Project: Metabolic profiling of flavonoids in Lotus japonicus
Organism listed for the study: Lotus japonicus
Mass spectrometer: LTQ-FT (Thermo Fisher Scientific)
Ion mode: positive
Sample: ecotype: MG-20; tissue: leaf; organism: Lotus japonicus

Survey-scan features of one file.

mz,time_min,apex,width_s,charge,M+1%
569.818,22.04,5.3e3,35,-,-
370.295,22.10,1.6e4,23,-,-
1222.786,22.10,1.6e4,15,-,-
1103.661,22.10,1.0e4,170,-,-
814.988,22.10,6.8e3,38,-,-
562.360,22.10,4.4e3,163,-,-
236.184,22.16,6.6e3,38,-,-
267.236,22.16,6.3e3,80,-,-
375.232,22.16,4.5e3,42,-,-
812.421,22.29,6.4e3,73,-,-
1125.610,22.29,3.3e3,23,-,-
1119.684,22.36,1.3e4,172,-,-
380.027,22.36,7.1e3,52,-,-
375.235,22.36,5.7e3,29,-,-
1123.542,22.36,4.9e3,27,-,-
559.853,22.36,4.4e3,42,-,-
551.337,22.36,4.3e3,61,-,-
280.920,22.42,9.2e3,263,-,-
224.186,22.42,7.1e3,34,-,-
304.638,22.48,1.5e4,115,-,-
420.151,22.48,1.1e4,22,-,-
535.235,22.48,1.0e4,17,-,-
336.641,22.48,8.9e3,20,-,-
205.831,22.48,8.1e3,12,-,-
609.259,22.48,6.9e3,47,-,-
405.459,22.52,1.7e4,167,-,-
664.796,22.52,1.7e4,17,-,-
374.895,22.52,1.5e4,42,-,-
779.201,22.52,1.3e4,9,-,-
562.836,22.52,1.1e4,498,-,-
367.235,22.52,7.7e3,58,-,-
223.493,22.52,6.3e3,18,-,-
203.095,22.52,5.5e3,24,-,-
612.819,22.56,2.1e4,34,2,76
336.393,22.56,1.9e4,20,-,-
494.145,22.56,1.9e4,22,-,-
561.206,22.56,1.6e4,16,-,-
610.272,22.56,1.6e4,266,-,-
374.897,22.56,1.4e4,134,-,-
336.644,22.56,1.2e4,16,-,-
